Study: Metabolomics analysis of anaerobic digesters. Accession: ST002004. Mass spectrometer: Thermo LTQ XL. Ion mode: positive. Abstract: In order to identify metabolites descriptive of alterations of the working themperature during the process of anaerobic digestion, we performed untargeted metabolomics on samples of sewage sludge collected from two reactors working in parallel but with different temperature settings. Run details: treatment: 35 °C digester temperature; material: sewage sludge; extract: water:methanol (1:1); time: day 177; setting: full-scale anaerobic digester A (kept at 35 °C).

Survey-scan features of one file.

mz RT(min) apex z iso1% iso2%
193.143 17.40 7.9e3 - - -
164.106 17.43 4.5e4 - - -
146.093 17.43 2.1e4 - - -
104.992 17.43 1.9e4 - - -
330.897 17.43 8.0e3 - - -
158.001 17.43 8.0e3 - - -
165.109 17.45 1.6e5 - - -
74.096 17.45 1.2e5 - - -
139.992 17.45 1.0e4 - - -
378.321 17.45 1.0e4 - - -
194.594 17.45 8.7e3 - - -
261.130 17.45 8.0e3 - - -
414.321 17.46 1.9e4 - - -
98.975 17.46 1.6e4 - - -
184.045 17.46 1.5e4 - - -
124.087 17.46 8.2e3 - - -
117.113 17.48 2.5e4 - - -
200.031 17.48 1.0e4 - - -
83.060 17.49 8.5e3 - - -
218.974 17.49 8.4e3 - - -
150.094 17.51 1.2e4 - - -
503.376 17.51 1.1e4 - - -
655.382 17.51 7.5e3 - - -
590.425 17.52 1.4e4 - - -
286.120 17.52 9.3e3 - - -
164.112 17.54 5.5e4 - - -
200.019 17.54 2.1e4 - - -
326.067 17.54 1.4e4 - - -
166.114 17.54 1.2e4 - - -
164.122 17.57 1.0e4 - - -
131.162 17.57 8.3e3 - - -
406.202 17.57 8.1e3 - - -
120.966 17.58 3.7e4 - - -
191.022 17.58 1.1e4 - - -
358.368 17.58 7.7e3 - - -
551.355 17.58 7.7e3 - - -
158.996 17.60 2.1e5 - - -
87.091 17.60 2.3e4 - - -
268.103 17.61 1.1e4 - - -
146.099 17.61 9.0e3 - - -
167.964 17.61 8.9e3 - - -
287.116 17.63 7.7e4 - - -
112.895 17.63 2.1e4 - - -
330.337 17.63 1.3e4 - - -
158.981 17.63 1.1e4 - - -
307.488 17.63 1.1e4 - - -
200.012 17.63 9.2e3 - - -
277.105 17.63 9.2e3 - - -
197.956 17.63 7.9e3 - - -
277.478 17.63 7.8e3 - - -
223.006 17.63 7.5e3 - - -
512.930 17.63 7.4e3 - - -
81.988 17.64 4.5e4 - - -
146.980 17.64 2.3e4 - - -
306.264 17.64 1.3e4 - - -
105.042 17.64 1.2e4 - - -
243.287 17.64 1.1e4 - - -
199.001 17.64 1.0e4 - - -
193.143 17.64 9.6e3 - - -
59.047 17.64 9.3e3 - - -
64.015 17.66 4.0e5 - - -
104.992 17.66 1.2e4 - - -
256.951 17.66 1.1e4 - - -
256.939 17.66 9.3e3 - - -
158.996 17.67 2.0e5 - - -
124.095 17.67 1.1e4 - - -
262.981 17.67 9.1e3 - - -
164.140 17.69 7.6e3 - - -
155.154 17.70 1.3e4 - - -
391.284 17.70 1.1e4 - - -
163.968 17.72 2.4e4 - - -
202.019 17.72 1.3e4 - - -
159.999 17.72 9.0e3 - - -
391.225 17.72 7.9e3 - - -
164.116 17.73 1.9e4 - - -
180.978 17.76 6.1e4 - - -
321.131 17.76 1.0e4 - - -
200.030 17.76 9.0e3 - - -
158.984 17.78 1.6e4 - - -
166.114 17.78 1.4e4 - - -
83.060 17.78 9.2e3 - - -
199.001 17.78 8.7e3 - - -
81.988 17.79 3.9e4 - - -
370.295 17.79 1.5e4 - - -
98.974 17.79 8.3e3 - - -
551.354 17.79 7.7e3 - - -
64.015 17.81 4.2e5 - - -
98.975 17.81 2.7e4 - - -
356.473 17.81 8.6e3 - - -
165.050 17.81 8.4e3 - - -
158.996 17.82 1.8e5 - - -
243.287 17.82 1.4e4 - - -
378.321 17.82 9.1e3 - - -
200.013 17.84 8.4e3 - - -
163.132 17.84 7.7e3 - - -
459.351 17.84 7.3e3 - - -
165.109 17.85 1.9e5 - - -
200.018 17.85 1.8e4 - - -
568.332 17.87 1.4e4 - - -
164.080 17.87 1.1e4 - - -
